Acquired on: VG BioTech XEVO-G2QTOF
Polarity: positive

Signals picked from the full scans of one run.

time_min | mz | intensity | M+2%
1.17 | 177.958 | 1.9e2 | -
1.17 | 95.012 | 1.3e2 | -
1.19 | 166.085 | 1.6e2 | -
1.20 | 128.070 | 3.4e2 | -
1.20 | 124.040 | 2.7e2 | -
1.20 | 132.141 | 2.5e2 | -
1.21 | 256.081 | 2.5e2 | -
1.21 | 394.991 | 1.4e2 | -
1.22 | 124.036 | 2.1e2 | -
1.22 | 146.116 | 2.0e2 | -
1.22 | 127.038 | 1.4e2 | -
1.23 | 335.979 | 2.8e2 | -
1.23 | 186.113 | 2.3e2 | -
1.23 | 395.982 | 1.5e2 | -
1.23 | 143.955 | 1.2e2 | -
1.23 | 245.947 | 1.1e2 | -
1.24 | 130.047 | 3.8e2 | -
1.24 | 409.025 | 1.9e2 | -
1.24 | 101.025 | 1.7e2 | -
1.24 | 426.006 | 1.5e2 | -
1.24 | 112.014 | 1.3e2 | -
1.24 | 291.940 | 1.2e2 | -
1.26 | 439.973 | 2.2e2 | -
1.26 | 128.955 | 1.7e2 | -
1.26 | 158.018 | 1.6e2 | -
1.26 | 223.065 | 1.2e2 | -
1.26 | 431.932 | 1.2e2 | -
1.26 | 131.022 | 1.2e2 | -
1.27 | 133.139 | 3.5e2 | -
1.27 | 201.954 | 3.4e2 | -
1.27 | 395.991 | 2.1e2 | -
1.27 | 176.091 | 1.7e2 | -
1.27 | 187.001 | 1.5e2 | -
1.27 | 382.021 | 1.2e2 | -
1.29 | 160.095 | 2.9e2 | -
1.29 | 160.062 | 2.8e2 | -
1.29 | 202.948 | 2.6e2 | -
1.29 | 68.993 | 2.4e2 | -
1.29 | 212.005 | 2.2e2 | -
1.29 | 391.961 | 2.0e2 | -
1.29 | 347.980 | 1.9e2 | -
1.29 | 166.089 | 1.4e2 | -
1.33 | 189.042 | 3.1e2 | -
1.33 | 420.965 | 1.7e2 | -
1.33 | 141.003 | 1.4e2 | -
1.34 | 291.950 | 2.7e2 | -
1.34 | 263.011 | 1.9e2 | -
1.34 | 544.080 | 1.7e2 | -
1.34 | 112.010 | 1.7e2 | -
1.34 | 305.970 | 1.1e2 | -
1.36 | 335.075 | 4.0e2 | -
1.36 | 284.134 | 2.0e2 | -
1.36 | 344.135 | 1.4e2 | -
1.36 | 220.119 | 1.2e2 | -
1.36 | 115.043 | 1.1e2 | -
1.37 | 158.016 | 3.6e2 | -
1.37 | 251.070 | 3.4e2 | -
1.37 | 231.094 | 3.2e2 | -
1.37 | 116.069 | 2.0e2 | -
1.37 | 187.985 | 1.2e2 | -
1.37 | 290.083 | 1.2e2 | -
1.37 | 310.106 | 1.1e2 | -
1.39 | 180.055 | 1.5e2 | -
1.40 | 263.021 | 2.4e2 | -
1.40 | 172.009 | 1.7e2 | -
1.40 | 173.095 | 1.1e2 | -
1.42 | 408.033 | 1.4e2 | -
1.46 | 193.038 | 2.9e2 | -
1.46 | 137.058 | 2.3e2 | -
1.46 | 269.152 | 1.8e2 | -
1.46 | 134.045 | 1.8e2 | -
1.46 | 154.088 | 1.5e2 | -
1.46 | 179.998 | 1.3e2 | -
1.47 | 212.008 | 4.2e2 | -
1.47 | 166.085 | 2.4e2 | -
1.47 | 391.989 | 2.4e2 | -
1.47 | 112.014 | 2.2e2 | -
1.47 | 210.062 | 1.6e2 | -
1.47 | 190.108 | 1.5e2 | -
1.47 | 174.071 | 1.5e2 | -
1.47 | 291.943 | 1.3e2 | -
1.47 | 120.063 | 1.2e2 | -
1.47 | 337.101 | 1.1e2 | -
1.49 | 144.100 | 3.7e2 | -
1.49 | 409.020 | 2.5e2 | -
1.49 | 179.051 | 1.4e2 | -
1.49 | 87.008 | 1.4e2 | -
1.49 | 682.908 | 1.1e2 | -
1.50 | 68.996 | 3.1e2 | -
1.50 | 435.977 | 2.4e2 | -
1.50 | 337.087 | 1.2e2 | -
1.52 | 347.974 | 1.4e2 | -
1.53 | 123.054 | 3.1e2 | -
1.53 | 186.109 | 1.1e2 | -
1.54 | 524.054 | 1.4e2 | -
1.54 | 148.033 | 1.3e2 | -
1.55 | 277.039 | 1.7e2 | -
1.55 | 164.076 | 1.2e2 | -
1.59 | 428.036 | 2.5e2 | -
1.59 | 160.103 | 1.7e2 | -
